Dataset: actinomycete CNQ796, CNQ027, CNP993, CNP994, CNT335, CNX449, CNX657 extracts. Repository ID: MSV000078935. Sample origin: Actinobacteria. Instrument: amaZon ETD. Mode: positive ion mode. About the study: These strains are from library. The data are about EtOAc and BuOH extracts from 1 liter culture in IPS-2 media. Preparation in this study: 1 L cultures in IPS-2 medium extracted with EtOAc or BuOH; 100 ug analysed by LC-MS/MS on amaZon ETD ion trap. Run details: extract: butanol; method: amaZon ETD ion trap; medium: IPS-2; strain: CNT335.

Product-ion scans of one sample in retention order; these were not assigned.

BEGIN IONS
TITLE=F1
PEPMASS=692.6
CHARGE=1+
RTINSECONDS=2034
520.5 16
535.6 31
536.7 15
537.6 85
538.6 40
549.6 628
549.9 15
550.6 246
551.6 999
551.8 93
552.5 400
553.5 55
618.4 13
669.8 13
END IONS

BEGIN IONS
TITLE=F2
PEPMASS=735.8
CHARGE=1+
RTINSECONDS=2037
236.3 84
401.2 211
423.3 109
454.4 999
455.4 277
456.3 139
466.3 249
472.4 388
473.4 96
480.4 846
481.4 190
482.4 200
498.4 295
499.5 68
523.6 125
635.6 143
659.4 87
660.3 70
677.4 108
689.5 177
690.6 102
691.5 95
693.5 141
713.8 134
714.2 69
716.6 88
725.9 93
735.6 165
END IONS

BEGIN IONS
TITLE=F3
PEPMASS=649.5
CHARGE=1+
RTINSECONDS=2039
227.3 103
339.4 95
408.4 87
463.5 224
499.4 129
509.5 341
515.3 217
539.7 95
567.5 181
579.4 122
580.5 94
594.4 92
601.5 294
602.7 222
603.5 146
604.4 101
605.4 94
608.4 95
613.4 127
615.8 93
625.5 92
626.2 177
626.8 230
629.6 106
630.4 158
631.5 473
632.6 335
647.5 999
END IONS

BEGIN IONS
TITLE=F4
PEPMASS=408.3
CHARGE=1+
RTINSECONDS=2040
164.3 28
206.3 26
220.4 121
221.3 510
221.6 42
222.3 193
248.3 96
248.5 27
249.3 273
250.3 787
250.5 73
251.3 122
266.3 896
267.2 111
294.3 132
295.3 43
309.3 26
329.3 28
334.3 47
360.4 44
362.3 999
362.6 47
363.3 257
364.2 30
385.3 36
390.3 27
391.4 28
394.5 36
END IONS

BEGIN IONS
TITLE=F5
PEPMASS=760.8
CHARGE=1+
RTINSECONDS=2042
480.4 999
481.4 275
482.3 58
498.4 240
499.4 69
549.5 171
573.6 69
574.5 47
589.5 59
623.2 38
624.8 51
659.4 123
671.5 82
673.7 161
674.6 71
713.4 45
717.7 44
726.7 37
728.1 41
738.5 38
739.2 63
742.6 42
744.1 37
749.6 87
750.0 112
750.5 77
758.7 65
759.3 44
END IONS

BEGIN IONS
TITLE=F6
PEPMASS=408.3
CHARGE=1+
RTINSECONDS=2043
178.3 24
192.3 36
206.4 52
220.3 114
221.3 627
221.6 47
222.3 128
222.6 27
248.3 87
249.3 244
250.3 831
250.5 69
251.3 82
266.3 785
266.6 47
267.3 102
294.3 104
334.4 25
349.2 34
360.4 38
362.3 999
362.6 86
363.3 237
364.4 28
366.7 20
371.2 25
373.3 21
394.4 27
END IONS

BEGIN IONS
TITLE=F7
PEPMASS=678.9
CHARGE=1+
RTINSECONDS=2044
506.6 23
507.6 11
523.6 94
524.5 25
535.6 12
537.6 999
537.8 169
538.5 372
538.7 35
539.5 74
539.8 12
608.8 11
631.4 13
635.4 10
655.4 11
668.0 16
END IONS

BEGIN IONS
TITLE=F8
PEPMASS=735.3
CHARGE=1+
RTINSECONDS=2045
236.3 91
401.2 229
423.2 93
454.4 999
455.4 320
456.5 76
466.3 262
472.4 356
473.4 83
480.5 935
481.4 235
482.3 95
494.3 74
495.3 74
498.5 315
499.4 105
523.5 111
635.5 123
636.5 81
637.5 80
659.3 96
679.5 118
689.6 183
690.5 89
693.5 143
717.6 114
719.4 84
721.8 74
END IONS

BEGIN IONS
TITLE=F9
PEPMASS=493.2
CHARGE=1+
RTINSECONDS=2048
195.2 706
299.3 197
338.4 146
339.3 158
355.5 148
366.5 476
367.4 85
401.3 369
402.2 143
422.5 239
425.2 367
427.1 228
435.3 110
436.3 111
455.5 237
456.0 114
463.4 116
465.4 100
469.5 388
469.9 284
470.5 167
470.8 75
473.4 105
475.3 999
476.3 281
477.5 263
479.5 446
483.5 79
END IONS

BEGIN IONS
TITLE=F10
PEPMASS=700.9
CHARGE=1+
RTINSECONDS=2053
360.4 75
361.4 159
537.5 210
538.6 85
545.6 110
546.5 77
559.5 819
559.8 85
560.6 347
561.5 212
573.2 47
577.6 88
597.9 47
603.6 59
631.2 173
633.2 64
643.5 221
644.6 60
657.5 999
658.5 227
659.4 100
665.5 58
679.5 67
680.6 47
683.4 55
684.6 59
685.0 47
699.1 51
END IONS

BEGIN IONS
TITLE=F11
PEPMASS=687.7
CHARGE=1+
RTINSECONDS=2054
349.1 212
515.4 181
524.7 161
545.6 787
546.6 390
547.5 168
587.5 320
588.5 262
619.0 298
619.5 320
620.6 203
621.2 185
627.6 305
628.5 202
629.4 288
641.6 186
643.5 999
644.4 551
646.9 227
657.9 221
667.7 209
668.7 256
669.4 625
673.8 182
675.9 162
677.5 218
679.4 172
685.6 160
END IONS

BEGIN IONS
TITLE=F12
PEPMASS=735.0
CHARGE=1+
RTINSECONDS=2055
236.3 77
401.2 127
423.3 57
429.3 88
454.4 999
454.7 65
455.4 220
466.3 141
472.4 226
473.5 61
480.4 839
481.4 150
482.3 52
498.5 147
499.4 49
523.6 100
591.6 68
635.5 93
636.5 64
637.6 60
645.5 56
659.4 51
689.5 110
691.5 73
693.5 63
715.6 61
716.6 62
717.6 117
END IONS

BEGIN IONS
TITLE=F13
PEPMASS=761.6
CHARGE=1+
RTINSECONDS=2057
236.3 28
374.3 39
393.4 26
480.4 999
481.4 322
482.5 53
498.4 286
499.5 109
549.6 79
550.6 30
551.5 50
587.5 33
589.5 23
659.5 54
660.3 40
661.5 24
673.6 134
674.6 67
692.9 46
717.5 55
741.3 34
741.6 29
743.8 25
747.5 27
750.2 28
750.7 25
753.5 24
759.2 26
END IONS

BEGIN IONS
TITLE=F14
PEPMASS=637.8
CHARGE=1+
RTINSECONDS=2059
469.2 15
525.3 381
525.5 23
526.2 126
527.3 24
581.3 999
581.6 73
582.2 322
582.5 19
583.3 53
END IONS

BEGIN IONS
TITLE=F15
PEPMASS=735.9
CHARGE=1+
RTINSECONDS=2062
236.3 125
401.3 97
423.2 64
429.3 82
454.4 999
455.4 196
456.5 114
466.3 186
472.4 239
473.5 67
480.4 801
481.4 191
482.4 61
498.4 232
499.5 65
523.5 91
637.5 48
679.5 41
689.5 61
689.9 47
690.5 67
693.5 124
694.6 67
707.6 43
715.3 44
717.6 78
733.5 60
735.7 123
END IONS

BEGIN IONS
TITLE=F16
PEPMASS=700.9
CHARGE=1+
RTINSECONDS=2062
360.4 88
361.4 111
386.4 65
537.6 238
538.5 64
545.5 145
559.5 999
560.5 333
561.5 174
563.2 89
573.1 59
577.5 116
631.1 161
632.2 75
633.1 105
642.4 85
643.5 281
644.5 86
651.4 60
657.5 924
657.8 146
658.5 285
659.5 169
682.3 97
682.7 90
683.7 75
687.7 60
699.1 102
END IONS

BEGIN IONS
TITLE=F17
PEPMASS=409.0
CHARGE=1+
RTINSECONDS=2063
206.3 46
217.1 28
220.3 131
221.3 589
221.7 47
222.3 184
223.4 30
248.3 64
249.3 383
250.3 815
250.6 45
251.3 120
266.3 696
266.6 29
267.3 68
268.3 31
278.3 39
294.3 149
295.3 30
334.3 52
343.0 29
362.3 999
362.6 57
363.3 246
364.3 46
390.4 28
392.3 32
394.4 27
END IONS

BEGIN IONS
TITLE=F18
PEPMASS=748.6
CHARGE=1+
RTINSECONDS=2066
408.4 73
409.3 107
437.2 37
491.2 39
537.6 999
537.8 65
538.6 412
539.0 24
605.6 36
621.2 32
625.5 98
626.6 74
649.4 28
651.6 22
678.5 26
679.0 24
679.5 37
693.4 26
703.5 55
706.9 24
717.3 21
719.6 36
723.5 34
729.4 34
731.5 29
733.7 25
736.2 27
741.0 29
END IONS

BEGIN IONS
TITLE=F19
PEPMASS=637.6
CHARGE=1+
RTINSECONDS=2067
469.2 26
525.2 443
525.5 23
526.2 131
526.4 11
527.3 42
581.3 999
581.6 95
582.2 271
582.5 25
583.2 45
621.3 11
628.3 11
END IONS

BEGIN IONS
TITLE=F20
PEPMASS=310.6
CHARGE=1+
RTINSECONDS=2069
121.7 29
135.5 34
149.5 78
151.4 29
163.4 53
177.5 26
184.4 40
191.4 39
195.4 24
198.3 23
205.3 55
219.4 35
219.8 13
226.3 29
227.1 29
235.3 37
237.3 23
243.0 14
253.3 36
254.3 40
275.4 999
275.7 80
276.4 185
291.2 22
293.3 895
293.6 65
294.3 120
295.2 18
END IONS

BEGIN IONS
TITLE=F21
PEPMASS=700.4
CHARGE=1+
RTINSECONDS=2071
360.4 413
361.4 386
362.4 101
385.4 73
401.2 74
537.5 255
538.6 114
545.5 118
546.5 84
559.5 991
560.5 606
561.5 154
577.6 114
603.5 61
631.1 89
631.5 94
633.2 89
641.5 127
643.5 286
647.0 85
657.5 999
657.8 91
658.5 313
659.3 116
680.1 76
680.5 135
682.8 103
683.5 113
END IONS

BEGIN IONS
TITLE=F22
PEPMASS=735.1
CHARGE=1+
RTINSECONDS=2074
236.3 154
401.3 138
423.3 69
429.3 57
454.4 999
455.4 278
456.4 104
466.3 114
472.5 289
473.4 65
480.4 760
481.4 291
482.3 59
498.5 186
523.5 74
591.6 56
635.6 124
636.6 50
637.5 70
645.5 54
689.5 95
691.5 50
708.4 46
713.4 67
715.5 47
717.6 47
725.3 52
733.6 44
END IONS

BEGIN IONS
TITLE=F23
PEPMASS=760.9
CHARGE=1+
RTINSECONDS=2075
374.4 18
436.4 38
480.4 999
481.4 224
481.7 19
482.4 75
498.4 318
499.4 59
549.6 63
550.5 38
551.5 55
573.6 20
589.5 21
624.9 27
661.5 18
671.6 30
673.6 100
674.6 39
682.5 27
686.7 20
691.6 18
692.9 21
717.7 35
728.2 18
735.3 26
747.1 33
749.6 50
758.6 25
END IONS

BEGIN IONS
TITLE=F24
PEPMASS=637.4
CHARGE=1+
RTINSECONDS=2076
469.2 21
525.3 449
526.2 150
527.2 24
581.3 999
581.6 119
582.3 272
583.3 42
612.8 10
615.4 13
617.6 23
628.1 12
END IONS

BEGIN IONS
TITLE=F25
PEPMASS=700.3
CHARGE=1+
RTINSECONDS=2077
360.4 456
361.4 436
385.3 65
386.3 60
415.2 61
440.4 51
537.6 216
538.5 112
545.5 126
546.6 104
559.5 999
560.5 356
561.6 52
563.2 59
577.4 62
631.1 114
641.6 77
642.5 67
643.5 228
644.5 66
655.6 59
657.5 668
658.5 153
659.5 59
680.7 51
687.5 68
690.5 50
698.5 164
END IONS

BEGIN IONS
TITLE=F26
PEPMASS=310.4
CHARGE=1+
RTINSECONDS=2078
109.8 26
121.6 30
122.1 17
135.5 47
149.5 86
149.8 10
163.4 62
177.4 61
179.4 36
191.4 35
193.4 27
205.4 52
219.4 39
226.4 33
233.3 23
240.4 33
247.3 23
253.4 27
254.3 32
275.4 999
276.3 200
291.3 23
292.4 35
293.4 921
293.6 55
294.4 163
END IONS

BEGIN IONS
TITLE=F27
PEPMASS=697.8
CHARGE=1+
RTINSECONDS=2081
311.4 68
358.4 347
359.4 65
360.4 923
360.7 58
361.4 109
366.5 58
384.5 999
384.7 60
385.4 237
386.3 88
412.5 129
440.5 925
441.5 203
468.5 59
473.1 69
537.6 79
554.6 172
555.6 60
559.5 198
631.1 62
637.3 66
641.5 73
657.5 90
670.6 75
678.7 56
679.3 69
680.7 122
END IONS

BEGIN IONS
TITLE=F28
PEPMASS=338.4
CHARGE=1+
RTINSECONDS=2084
135.5 56
149.5 76
163.5 58
177.4 64
191.4 62
221.8 12
226.4 59
233.3 33
235.3 11
240.4 47
247.3 45
254.3 52
268.4 46
282.3 15
294.3 14
301.4 45
302.4 37
303.4 965
303.8 32
304.4 172
307.3 10
319.4 146
320.4 69
321.4 999
321.7 59
322.4 225
322.8 16
END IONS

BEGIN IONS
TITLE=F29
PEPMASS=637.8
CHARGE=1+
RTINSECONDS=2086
301.3 13
360.4 14
525.3 427
526.2 153
527.3 29
581.3 999
581.6 85
582.3 273
582.6 18
583.3 63
617.4 15
627.0 12
END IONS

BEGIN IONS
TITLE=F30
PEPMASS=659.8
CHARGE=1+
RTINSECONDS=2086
321.3 178
350.2 224
391.2 511
392.2 224
455.3 182
471.2 182
473.2 221
491.3 175
507.9 360
538.5 253
559.5 441
560.4 219
592.6 235
599.5 227
600.3 244
600.9 183
607.1 297
608.4 197
612.9 360
615.5 999
622.3 208
624.8 270
636.4 305
640.6 619
643.0 634
643.8 355
648.7 207
650.5 217
END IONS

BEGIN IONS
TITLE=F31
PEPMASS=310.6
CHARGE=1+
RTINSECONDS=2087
123.5 27
135.5 37
139.9 17
149.5 67
163.4 73
177.4 43
179.5 28
191.4 48
193.4 29
205.3 70
219.4 56
224.0 16
226.4 31
233.2 12
240.4 53
241.3 12
242.3 15
252.8 20
253.2 28
254.4 46
275.4 999
275.7 59
276.3 239
292.3 18
293.3 882
293.5 113
294.3 168
295.3 13
END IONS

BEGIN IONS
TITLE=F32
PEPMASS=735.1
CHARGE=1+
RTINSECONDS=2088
236.3 110
401.3 107
410.4 36
454.4 999
455.4 196
456.4 108
466.3 103
467.3 35
472.4 246
473.5 67
474.4 34
480.4 768
481.4 204
482.4 40
498.5 131
499.5 56
521.4 38
523.5 80
591.6 44
592.6 42
635.5 89
637.5 37
689.5 74
691.5 65
693.4 80
717.5 78
718.5 39
719.0 34
END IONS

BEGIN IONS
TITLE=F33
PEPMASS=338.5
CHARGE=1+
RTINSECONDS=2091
135.6 63
149.5 56
163.4 51
177.4 56
191.4 39
205.4 42
207.4 34
212.3 32
221.4 33
226.3 41
233.4 46
247.4 51
254.4 68
268.4 45
282.3 57
296.3 27
302.4 44
303.4 964
303.8 51
304.4 216
319.3 41
320.3 90
321.4 999
321.7 52
322.4 216
322.8 12
323.3 13
END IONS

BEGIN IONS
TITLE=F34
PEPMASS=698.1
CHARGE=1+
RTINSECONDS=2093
311.4 16
358.5 162
359.4 81
360.4 999
360.7 60
361.4 151
384.4 615
385.4 118
412.4 94
412.8 16
440.5 438
441.5 71
468.4 29
473.2 15
524.6 24
537.6 43
545.6 17
557.5 17
559.5 127
612.7 21
629.0 22
631.1 21
641.5 22
657.5 56
661.5 21
674.5 23
678.9 23
682.5 26
END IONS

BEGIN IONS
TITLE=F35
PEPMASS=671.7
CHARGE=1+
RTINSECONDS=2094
311.4 35
332.3 504
333.4 133
336.5 26
360.3 999
360.7 40
361.3 237
433.3 30
524.9 39
534.3 28
536.8 34
557.4 26
571.6 52
573.5 71
575.5 43
604.7 32
610.5 28
615.4 53
636.9 36
639.8 34
641.4 37
649.4 29
652.8 87
653.6 28
654.6 101
655.4 28
663.0 30
669.5 162
END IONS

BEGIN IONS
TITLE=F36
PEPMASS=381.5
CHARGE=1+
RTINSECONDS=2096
197.4 117
227.3 112
239.4 130
240.4 104
254.8 102
269.2 132
275.1 146
276.4 126
301.6 123
315.3 688
319.3 276
320.5 109
336.4 999
337.4 147
338.4 213
339.4 166
345.4 220
352.3 119
356.9 148
359.0 205
360.1 250
360.9 149
361.5 127
363.3 629
364.3 269
365.2 103
366.5 304
367.3 136
END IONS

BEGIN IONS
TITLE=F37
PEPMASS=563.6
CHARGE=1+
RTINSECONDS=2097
281.5 319
321.3 229
323.5 256
366.4 595
367.4 291
387.2 276
427.2 718
429.4 281
437.2 315
447.4 273
463.6 260
491.5 259
517.3 461
518.4 234
525.0 255
536.8 389
537.3 350
543.6 568
544.4 224
545.5 999
546.4 343
547.5 581
548.1 313
551.0 552
552.5 544
553.3 299
553.9 252
561.4 559
END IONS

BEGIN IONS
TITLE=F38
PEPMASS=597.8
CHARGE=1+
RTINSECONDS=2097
305.4 38
309.4 31
319.3 32
323.4 41
325.4 31
333.4 156
337.4 166
341.4 48
351.4 999
351.6 31
352.4 213
353.4 34
355.3 46
360.4 37
366.4 40
369.4 318
370.4 44
541.5 35
561.5 50
562.4 50
578.5 42
579.5 464
579.9 31
580.5 147
581.0 29
581.6 41
584.1 29
589.4 29
END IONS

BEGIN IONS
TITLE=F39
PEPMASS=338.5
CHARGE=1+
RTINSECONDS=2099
135.5 33
149.5 37
163.5 56
167.4 30
177.4 30
191.4 33
205.4 45
219.4 53
226.4 40
233.9 10
240.3 79
247.3 32
254.4 50
268.4 37
279.3 12
282.3 40
296.4 33
301.3 48
303.4 843
303.7 60
304.4 189
319.4 63
320.4 43
321.4 999
321.7 63
322.4 181
END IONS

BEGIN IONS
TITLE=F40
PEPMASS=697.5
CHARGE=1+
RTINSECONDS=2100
358.4 265
359.5 36
360.4 999
360.7 57
361.4 181
361.6 12
384.4 337
384.7 17
385.5 88
386.4 46
412.5 28
413.4 19
427.4 14
440.5 199
441.4 27
468.6 20
471.2 16
473.1 12
527.9 12
544.3 12
553.5 15
554.6 12
641.5 20
669.6 31
678.9 28
679.6 19
680.6 12
682.1 12
END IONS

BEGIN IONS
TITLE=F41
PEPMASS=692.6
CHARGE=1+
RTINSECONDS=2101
535.6 10
537.6 129
537.8 11
538.6 48
549.6 369
549.9 28
550.6 178
551.6 999
551.9 118
552.5 347
553.6 33
645.5 14
END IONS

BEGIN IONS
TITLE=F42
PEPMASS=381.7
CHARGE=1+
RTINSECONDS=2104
198.5 215
240.4 195
268.9 295
301.4 241
313.1 345
315.2 596
319.4 255
329.3 348
334.3 369
335.3 253
336.5 778
337.4 280
338.5 234
338.9 215
346.2 406
346.7 211
347.3 284
354.0 320
355.2 209
355.6 193
356.3 385
358.6 296
362.2 324
363.2 999
364.2 321
365.2 823
366.8 510
374.0 211
END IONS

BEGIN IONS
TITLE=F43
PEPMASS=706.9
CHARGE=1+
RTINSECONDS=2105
367.3 46
428.5 80
452.3 47
454.3 85
456.4 96
474.4 43
480.5 41
549.6 185
550.6 128
551.6 999
551.9 66
552.5 336
563.6 161
564.6 166
565.6 204
607.6 39
609.5 36
648.5 50
650.7 60
659.5 139
661.5 105
670.6 37
671.5 44
685.3 41
687.6 45
695.5 52
697.2 62
704.6 53
END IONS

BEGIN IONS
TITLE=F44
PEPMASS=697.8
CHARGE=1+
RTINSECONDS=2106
358.4 189
359.4 46
360.4 999
360.7 56
361.4 206
384.4 181
384.8 24
385.4 60
412.4 30
413.5 14
440.5 147
441.5 38
468.3 11
641.5 12
677.6 10
681.5 14
689.6 13
END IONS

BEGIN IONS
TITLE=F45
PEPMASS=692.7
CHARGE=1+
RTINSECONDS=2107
353.4 14
535.5 29
536.7 10
537.6 124
538.6 46
549.6 457
550.6 185
551.6 999
551.8 90
552.5 396
552.8 28
553.5 29
645.5 11
674.6 14
END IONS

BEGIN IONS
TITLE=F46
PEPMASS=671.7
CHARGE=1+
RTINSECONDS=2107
332.4 495
333.3 149
334.4 35
335.2 56
336.4 43
360.4 999
361.4 208
404.3 33
536.9 31
571.6 47
572.5 39
573.5 54
579.0 30
605.0 31
609.5 28
610.5 28
636.8 29
641.5 42
646.9 61
650.8 69
651.6 47
652.6 95
653.0 37
653.7 53
654.6 48
655.4 52
656.4 34
669.5 199
END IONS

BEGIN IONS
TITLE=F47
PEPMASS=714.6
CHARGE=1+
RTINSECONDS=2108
375.3 130
376.3 110
377.3 88
447.3 71
549.6 61
551.6 169
552.6 88
559.5 122
561.6 66
571.5 426
572.5 77
573.5 999
574.5 229
575.5 113
591.5 65
592.6 67
615.6 71
645.8 77
657.5 195
658.5 74
659.4 69
669.5 366
670.5 193
671.5 714
672.6 304
694.8 169
695.6 109
696.3 101
END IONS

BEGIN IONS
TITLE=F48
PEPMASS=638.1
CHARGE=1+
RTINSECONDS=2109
301.2 39
338.3 10
360.5 14
413.3 12
469.2 16
525.2 365
525.6 11
526.2 103
527.2 23
540.7 12
581.3 999
582.2 277
583.3 32
605.9 11
616.8 13
619.6 20
620.9 23
END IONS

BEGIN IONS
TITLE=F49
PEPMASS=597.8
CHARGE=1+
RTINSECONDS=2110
291.4 20
305.4 61
309.4 36
319.4 41
323.4 64
333.4 183
334.4 55
337.4 130
338.3 56
341.4 69
351.4 999
351.7 30
352.3 231
353.4 28
355.4 70
360.4 29
369.4 294
370.4 85
541.4 25
561.5 37
562.5 28
568.8 18
577.5 26
578.7 31
579.6 467
580.5 131
581.4 59
589.5 21
END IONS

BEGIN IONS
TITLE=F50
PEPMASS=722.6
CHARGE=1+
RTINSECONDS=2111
358.4 89
360.4 103
361.4 107
366.4 69
381.4 55
383.4 109
385.3 999
386.3 212
410.4 190
412.5 355
413.3 337
414.3 58
456.3 56
466.4 95
468.5 249
469.5 85
623.6 61
627.6 72
661.5 58
674.5 84
675.6 80
683.2 67
699.5 59
702.6 112
703.6 91
705.1 57
705.6 101
720.6 171
END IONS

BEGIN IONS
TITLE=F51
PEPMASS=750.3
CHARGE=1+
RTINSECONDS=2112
301.2 14
358.4 63
360.4 34
412.4 14
413.3 999
414.3 117
537.5 480
537.9 19
538.6 154
539.5 43
614.9 12
625.6 49
626.5 16
631.5 15
653.4 15
661.5 13
681.2 13
682.8 24
691.6 12
729.0 13
730.6 12
732.6 18
733.8 27
747.6 12
748.6 41
END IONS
